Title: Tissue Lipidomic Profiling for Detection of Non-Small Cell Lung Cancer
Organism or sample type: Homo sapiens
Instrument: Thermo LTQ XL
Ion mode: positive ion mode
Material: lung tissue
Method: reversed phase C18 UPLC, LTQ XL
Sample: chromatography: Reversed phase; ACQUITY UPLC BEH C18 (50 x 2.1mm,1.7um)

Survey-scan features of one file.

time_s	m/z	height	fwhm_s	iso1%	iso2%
895	639.5808	9.3e3	8	-	-
895	151.0958	5.4e3	18	-	-
895	301.1439	3.5e3	16	-	-
895	167.0132	3.3e3	16	-	-
895	190.1067	2.4e3	5	-	-
895	382.3344	2.3e3	11	-	-
895	128.0701	2.2e3	14	-	-
895	201.0079	2.1e3	7	-	-
896	104.0699	3.5e3	9	-	-
896	151.0964	3.1e3	19	-	-
896	384.3712	2.2e3	9	-	-
896	243.1782	1.9e3	15	-	-
896	260.1851	1.7e3	19	-	-
897	328.2875	7.0e3	22	-	-
897	171.1507	5.6e3	17	-	-
897	384.3619	4.5e3	14	-	-
897	117.1016	2.3e3	16	-	-
897	434.3218	2.2e3	29	-	-
898	646.5738	8.8e3	13	-	-
898	643.5333	7.6e3	12	-	-
898	199.1371	5.1e3	6	-	-
898	688.6045	3.8e3	7	-	-
898	693.5704	3.6e3	7	-	-
898	428.3351	2.5e3	7	-	-
898	256.1775	2.1e3	7	-	-
898	659.5002	1.9e3	11	-	-
898	836.6788	1.8e3	6	-	-
899	816.6435	1.6e4	10	69	17
899	522.5939	1.1e4	62	34	-
899	790.6286	6.3e3	7	54	-
899	835.6631	5.8e3	9	-	-
899	422.3006	4.7e3	39	-	-
899	429.7995	4.3e3	10	-	-
899	693.5595	4.2e3	10	-	-
899	688.6164	2.1e3	10	-	-
899	60.4409	1.8e3	12	-	-
900	225.1505	4.9e3	20	-	-
900	432.2360	3.4e3	63	-	-
900	315.7729	2.3e3	7	-	-
900	159.1126	2.0e3	7	-	-
901	787.6672	4.7e4	7	40	11
901	214.0889	9.0e3	77	-	-
901	698.2506	3.4e3	9	-	-
901	195.1242	2.8e3	20	-	-
901	197.1190	2.6e3	9	-	-
901	204.1223	2.3e3	6	-	-
902	616.5598	1.0e4	10	47	-
902	646.5835	5.0e3	12	-	-
902	616.5703	4.0e3	12	-	-
902	618.9111	3.1e3	8	-	-
902	228.1978	2.8e3	8	-	-
902	174.1118	2.6e3	44	-	-
902	197.1238	2.4e3	25	-	-
902	200.1278	2.3e3	24	-	-
902	197.2813	2.2e3	7	-	-
903	594.5790	3.1e4	7	42	-
903	688.5943	6.3e3	9	-	-
903	149.0225	4.3e3	27	-	-
903	138.0557	3.8e3	10	-	-
903	628.5988	3.6e3	12	-	-
903	967.0444	3.1e3	7	-	-
903	629.6076	3.0e3	7	-	-
903	120.0440	2.6e3	18	-	-
903	111.0548	2.5e3	19	-	-
903	239.1485	2.3e3	31	-	-
903	132.0648	2.2e3	49	-	-
903	190.1068	2.1e3	28	-	-
904	668.5920	2.6e4	8	36	-
904	689.5872	5.2e3	7	-	-
904	71.8468	3.8e3	5	-	-
904	693.5385	3.1e3	8	-	-
904	241.7641	2.1e3	8	-	-
904	796.5561	1.9e3	7	-	-
904	122.0802	1.9e3	10	-	-
905	642.5760	8.5e3	13	39	-
905	688.5834	6.7e3	10	-	-
905	358.3713	4.0e3	68	-	-
905	388.3969	3.0e3	34	-	-
906	669.6044	6.9e3	8	-	-
906	338.3324	6.2e3	13	34	-
906	842.6592	5.1e3	9	64	-
906	642.5863	3.8e3	6	-	-
906	628.6068	3.0e3	7	-	-
906	241.1430	2.6e3	29	-	-
906	206.0886	2.1e3	17	-	-
906	853.6832	1.9e3	5	-	-
906	622.6099	1.8e3	8	-	-
907	69.0441	3.8e4	49	-	-
907	620.5941	2.2e4	12	59	-
907	680.4863	7.0e3	23	61	-
907	236.1144	4.1e3	19	-	-
907	429.4036	3.0e3	25	-	-
907	105.0418	2.8e3	10	-	-
907	126.0543	2.6e3	33	-	-
907	302.3086	2.3e3	8	-	-
907	218.2110	1.7e3	10	-	-
907	124.0750	1.7e3	15	-	-
908	197.1290	1.2e4	5	-	-
908	136.0619	6.9e3	8	-	-
908	664.5832	5.6e3	11	53	-
